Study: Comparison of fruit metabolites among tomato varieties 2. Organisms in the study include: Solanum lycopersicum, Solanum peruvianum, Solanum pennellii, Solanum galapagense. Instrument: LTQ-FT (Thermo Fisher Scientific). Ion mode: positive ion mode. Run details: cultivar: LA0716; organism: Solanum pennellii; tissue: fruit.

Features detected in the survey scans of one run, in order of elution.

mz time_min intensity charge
207.159 10.33 1.2e4 -
230.990 10.36 6.4e4 -
609.271 10.36 5.8e4 -
423.017 10.36 4.9e4 -
193.034 10.36 4.6e4 -
409.019 10.36 4.2e4 -
438.980 10.36 2.8e4 -
324.129 10.36 2.0e4 -
801.306 10.36 1.7e4 -
308.021 10.36 1.2e4 -
619.056 10.36 1.1e4 -
906.427 10.42 2.3e4 2
324.129 10.45 5.9e4 -
362.084 10.45 1.6e4 -
341.155 10.48 2.9e4 -
540.946 10.54 1.8e4 -
235.178 10.54 1.2e4 -
235.180 10.57 1.8e5 -
294.264 10.57 2.4e4 -
268.104 10.60 1.3e4 -
162.076 10.62 7.3e4 -
234.061 10.62 3.5e4 -
198.185 10.62 1.4e4 -
266.232 10.65 1.7e4 -
332.134 10.68 6.9e4 1
340.171 10.68 1.1e4 -
249.206 10.71 4.0e4 -
323.145 10.71 1.5e4 -
162.076 10.73 1.3e5 1
206.066 10.76 3.7e4 -
234.061 10.76 2.6e4 -
206.102 10.78 3.3e4 -
236.184 10.81 2.6e4 -
206.066 10.83 2.5e4 -
376.041 10.86 1.8e4 -
818.410 10.86 1.4e4 2
609.290 10.94 2.2e4 -
198.185 11.03 1.6e4 -
1118.719 11.03 1.2e4 1
540.611 11.06 2.6e4 -
235.180 11.09 1.8e5 -
249.206 11.09 3.6e4 -
307.083 11.12 7.7e4 -
469.353 11.12 1.2e4 -
176.055 11.15 2.0e4 -
403.096 11.15 1.5e4 -
307.083 11.17 1.2e5 2
195.088 11.17 1.6e4 -
308.081 11.17 1.2e4 -
613.159 11.20 1.6e4 -
207.159 11.20 1.2e4 -
266.232 11.22 1.7e4 -
394.607 11.22 1.4e4 -
324.207 11.22 1.3e4 -
235.180 11.25 1.8e5 -
379.038 11.25 4.3e4 -
294.264 11.25 2.6e4 -
378.026 11.25 1.3e4 -
376.042 11.28 1.8e4 -
193.082 11.28 1.2e4 -
381.035 11.30 1.6e4 -
176.055 11.36 5.0e4 -
310.212 11.39 6.1e4 -
176.123 11.41 7.1e4 2
234.061 11.41 1.8e4 -
176.123 11.47 1.1e5 2
251.623 11.47 5.3e4 -
339.147 11.47 1.9e4 -
284.099 11.53 3.4e4 -
195.088 11.58 1.5e4 -
235.182 11.61 1.3e4 -
294.264 11.64 2.6e4 -
284.099 11.67 8.9e4 -
245.076 11.67 5.3e4 -
810.397 11.67 2.9e4 -
179.118 11.67 1.2e4 -
252.217 11.67 1.2e4 -
235.180 11.70 1.8e5 1
245.077 11.70 1.4e5 -
249.206 11.70 3.2e4 -
420.124 11.75 7.3e4 -
609.290 11.75 2.3e4 -
185.165 11.75 1.4e4 -
176.055 11.78 1.3e5 -
351.103 11.78 2.2e4 -
897.938 11.78 1.4e4 -
193.082 11.78 1.3e4 -
784.327 11.78 1.3e4 -
379.038 11.81 3.6e4 -
307.150 11.84 2.0e4 -
195.088 11.84 1.2e4 -
173.128 11.86 5.4e4 -
380.300 11.86 1.2e4 -
294.264 11.92 2.2e4 -
235.180 11.95 1.8e5 1
284.099 11.95 1.7e5 1
469.353 11.95 1.5e4 -
313.175 11.95 1.3e4 -
540.611 12.00 2.3e4 3
235.181 12.03 1.7e5 -
185.165 12.03 3.3e4 -
284.099 12.05 1.7e5 1
223.108 12.05 2.9e4 -
268.104 12.08 1.6e5 -
176.091 12.13 3.3e4 -
610.295 12.13 2.1e4 -
198.185 12.15 1.8e4 -
378.043 12.15 1.5e4 -
810.373 12.17 1.5e4 -
443.187 12.19 4.6e4 -
269.101 12.19 2.9e4 -
173.128 12.21 1.5e5 -
179.118 12.26 8.8e4 -
540.945 12.35 2.5e4 -
376.042 12.35 1.7e4 -
235.180 12.37 1.9e5 -
249.206 12.37 3.6e4 -
469.353 12.37 1.7e4 -
190.071 12.37 1.5e4 -
195.088 12.37 1.3e4 -
185.165 12.45 1.2e5 -
285.096 12.45 4.7e4 -
718.240 12.45 3.3e4 -
294.264 12.45 2.0e4 -
369.322 12.50 9.2e4 -
185.163 12.50 2.4e4 2
318.215 12.53 4.7e4 -
253.128 12.55 6.4e4 -
286.092 12.60 7.6e4 -
186.173 12.60 4.8e4 -
190.071 12.60 4.1e4 -
236.184 12.60 3.3e4 -
267.107 12.60 3.0e4 -
811.917 12.60 2.6e4 -
590.230 12.60 2.2e4 -
327.118 12.60 1.9e4 -
469.353 12.60 1.9e4 -
384.132 12.63 3.9e4 -
380.032 12.66 8.6e4 -
267.107 12.68 8.9e4 -
284.134 12.68 4.2e4 -
609.270 12.71 5.7e4 -
325.113 12.71 3.6e4 -
540.946 12.71 2.4e4 3
380.032 12.74 8.6e4 1
234.097 12.74 3.0e4 -
376.042 12.74 2.1e4 -
469.353 12.74 1.7e4 -
294.264 12.77 2.2e4 -
391.284 12.77 1.1e4 -
185.165 12.80 1.8e5 2
249.206 12.80 3.7e4 -
369.322 12.80 1.9e4 -
142.097 12.80 1.8e4 -
538.127 12.88 9.1e4 -
195.088 12.91 1.5e4 -
538.119 12.91 1.4e4 -
277.092 12.93 9.8e4 -
379.038 12.93 4.5e4 -
142.097 12.93 1.9e4 -
236.184 12.96 3.7e4 -
540.612 12.96 3.6e4 -
379.160 12.96 3.1e4 -
810.397 12.96 2.8e4 -
294.118 12.96 1.4e4 -
324.207 12.96 1.3e4 -
529.181 13.05 8.9e4 1
286.092 13.05 3.4e4 -
529.174 13.05 1.4e4 -
266.232 13.08 2.3e4 -
285.083 13.11 1.2e5 -
381.035 13.11 1.3e4 -
342.141 13.14 4.6e4 -
379.038 13.17 4.3e4 -
606.237 13.17 1.7e4 -
352.160 13.20 1.9e5 1
184.060 13.20 1.6e4 -
369.187 13.20 1.6e4 -
609.270 13.23 5.7e4 -
217.107 13.23 2.5e4 -
187.180 13.23 2.3e4 -
529.181 13.26 7.1e4 1
810.934 13.26 1.2e4 -
298.114 13.29 3.9e4 -
348.129 13.29 1.6e4 -
369.139 13.29 1.6e4 -
187.180 13.31 1.8e5 -
331.102 13.31 2.3e4 -
469.353 13.31 2.0e4 -
381.035 13.31 1.3e4 -
1139.650 13.31 1.2e4 -
810.432 13.34 1.3e4 -
286.092 13.37 8.9e4 -
605.234 13.37 5.5e4 -
187.181 13.37 4.0e4 -
327.118 13.37 1.4e4 -
198.185 13.37 1.3e4 -
177.102 13.39 4.5e4 -
457.218 13.39 1.6e4 -
177.102 13.42 4.8e4 -
286.093 13.42 4.6e4 -
818.411 13.42 1.4e4 -
235.182 13.45 1.8e4 -
378.038 13.48 2.2e4 -
198.185 13.51 1.4e4 -
177.102 13.54 1.6e5 1
218.129 13.54 1.2e5 1
209.128 13.54 4.7e4 -
469.353 13.54 1.6e4 -
207.050 13.54 1.3e4 -
383.145 13.57 1.0e5 -
374.108 13.57 9.3e4 -
298.114 13.57 3.7e4 -
253.155 13.60 3.7e4 -
324.207 13.60 1.2e4 -
913.435 13.60 1.1e4 -
380.032 13.63 9.2e4 -
631.198 13.63 7.9e4 1
380.148 13.63 2.1e4 -
224.076 13.63 2.0e4 -
1103.700 13.63 1.1e4 -
609.270 13.66 6.5e4 -
611.286 13.66 2.4e4 -
369.139 13.69 2.7e4 -
376.042 13.69 2.2e4 -
190.107 13.69 1.7e4 -
380.148 13.72 6.1e4 -
355.102 13.75 1.3e5 1
390.139 13.75 2.7e4 -
143.118 13.75 1.1e4 -
376.029 13.77 1.4e4 -
190.107 13.80 6.8e4 -
818.913 13.80 1.4e4 -
469.353 13.80 1.3e4 -
440.239 13.83 4.9e4 -
446.249 13.83 4.3e4 -
236.184 13.86 4.0e4 -
373.113 13.86 3.9e4 -
623.244 13.88 3.1e4 -
541.281 13.88 1.3e4 -
381.035 13.91 1.5e4 -
195.087 13.93 1.5e4 -
251.140 13.96 9.3e4 -
469.353 13.96 1.2e4 -
373.113 13.99 3.1e4 -
294.264 14.05 2.5e4 -
252.217 14.08 1.3e4 -
373.113 14.11 5.0e4 -
379.038 14.11 4.8e4 -
382.170 14.14 1.2e5 -
446.250 14.14 1.0e5 1
1101.694 14.14 4.3e4 -
142.097 14.14 3.6e4 -
266.232 14.14 2.4e4 -
190.071 14.14 2.2e4 -
430.191 14.17 1.5e4 -
308.001 14.17 1.1e4 -
380.032 14.20 9.9e4 -
422.159 14.20 3.4e4 -
464.122 14.20 2.3e4 -
207.113 14.23 1.5e5 1
166.086 14.23 8.8e4 -
395.154 14.23 7.9e4 -
578.244 14.23 4.3e4 -
309.998 14.23 1.2e4 -
430.192 14.26 2.9e4 -
378.039 14.29 2.3e4 -
605.234 14.33 2.5e4 -
240.180 14.33 1.5e4 -
249.207 14.36 2.8e4 -
369.139 14.36 1.5e4 -
312.130 14.39 6.9e4 1
177.149 14.39 5.7e4 -
811.917 14.39 3.0e4 -
723.176 14.39 1.3e4 -
266.162 14.42 5.9e4 -
357.213 14.42 4.0e4 -
446.249 14.42 3.9e4 -
312.264 14.42 2.4e4 -
207.159 14.42 1.3e4 -
312.130 14.45 1.4e5 1
379.038 14.45 4.6e4 -
240.123 14.45 3.2e4 -
413.165 14.45 2.5e4 -
234.134 14.48 2.1e4 -
199.097 14.48 2.0e4 -
266.664 14.50 9.3e4 2
239.212 14.50 1.2e4 -
374.212 14.53 3.0e4 -
378.039 14.53 2.2e4 -
233.102 14.53 1.8e4 -
810.397 14.55 3.1e4 -
251.112 14.55 3.0e4 -
391.215 14.57 1.1e5 2
472.241 14.57 1.1e5 2
159.120 14.57 7.8e4 -
532.312 14.57 5.2e4 -
1495.770 14.57 2.3e4 -
381.035 14.59 2.2e4 -
691.170 14.59 1.8e4 -
142.097 14.61 3.9e4 -
567.294 14.61 3.2e4 -
1139.651 14.61 1.3e4 -
529.181 14.64 1.2e5 1
265.155 14.64 3.7e4 -
382.171 14.66 2.1e4 -
605.233 14.66 1.4e4 -
251.138 14.71 2.6e4 -
207.159 14.71 1.2e4 -
324.207 14.71 1.2e4 -
810.375 14.71 1.1e4 -
818.914 14.74 1.6e4 -
195.088 14.74 1.4e4 -
541.281 14.74 1.2e4 -
309.998 14.74 1.2e4 -
284.197 14.76 1.1e5 -
462.106 14.76 5.0e4 -
380.028 14.76 1.4e4 -
251.139 14.79 1.8e5 -
165.167 14.79 4.5e4 -
250.155 14.79 2.9e4 -
143.118 14.79 1.4e4 -
354.215 14.81 1.3e5 2
476.122 14.81 2.0e4 -
263.830 14.81 1.9e4 -
652.307 14.81 1.9e4 -
380.032 14.84 9.6e4 -
251.139 14.84 9.4e4 -
416.239 14.84 7.6e4 -
248.149 14.84 3.9e4 -
294.264 14.84 2.0e4 -
284.199 14.86 2.0e4 -
707.181 14.89 1.9e4 -
249.206 14.91 2.9e4 -
354.215 14.95 2.1e4 -
325.149 15.01 4.8e4 -
517.148 15.01 3.1e4 -
342.176 15.04 1.3e5 1
380.032 15.04 9.3e4 -
631.199 15.04 5.2e4 -
251.113 15.04 3.3e4 -
249.206 15.04 2.7e4 -
1119.725 15.04 1.3e4 -
266.233 15.07 2.3e4 -
229.155 15.07 1.4e4 -
346.132 15.07 1.3e4 -
235.183 15.18 1.9e4 -
198.185 15.18 1.6e4 -
284.197 15.18 1.5e4 -
377.041 15.21 5.2e4 -
295.139 15.21 1.8e4 -
1118.722 15.21 1.7e4 -
195.088 15.21 1.6e4 -
176.128 15.24 2.9e4 -
381.035 15.24 1.8e4 -
1139.652 15.24 1.4e4 -
308.001 15.24 1.2e4 -
219.123 15.28 2.3e4 -
469.354 15.28 1.7e4 -
207.159 15.31 1.2e4 -
811.417 15.34 7.9e4 1
379.038 15.34 4.9e4 -
176.128 15.38 7.6e4 -
176.128 15.41 7.0e4 -
354.215 15.41 4.2e4 -
810.879 15.41 1.2e4 -
709.197 15.44 1.0e5 1
142.097 15.44 4.6e4 -
619.250 15.44 1.3e4 -
314.280 15.47 8.3e4 -
251.113 15.47 1.2e4 -
353.144 15.50 3.8e4 -
249.206 15.50 3.3e4 -
380.032 15.53 9.9e4 -
422.202 15.53 6.6e4 1
809.343 15.53 4.9e4 -
207.102 15.53 2.5e4 -
177.167 15.53 2.4e4 -
225.112 15.53 2.1e4 -
531.170 15.68 6.9e4 -
377.041 15.68 5.0e4 -
163.123 15.68 2.6e4 -
143.118 15.68 1.2e4 -
265.154 15.72 7.7e4 -
236.184 15.72 3.9e4 -
233.102 15.72 2.1e4 -
268.139 15.72 1.6e4 -
198.185 15.74 1.5e4 -
381.035 15.74 1.1e4 -
298.097 15.77 5.0e4 -
346.132 15.77 4.0e4 -
287.116 15.77 2.8e4 -
360.111 15.77 2.5e4 -
818.914 15.77 1.3e4 -
448.191 15.80 4.6e4 -
391.284 15.80 1.5e4 -
312.264 15.82 8.1e4 -
448.194 15.85 1.5e5 1
254.186 15.85 8.6e4 -
707.181 15.85 4.8e4 1
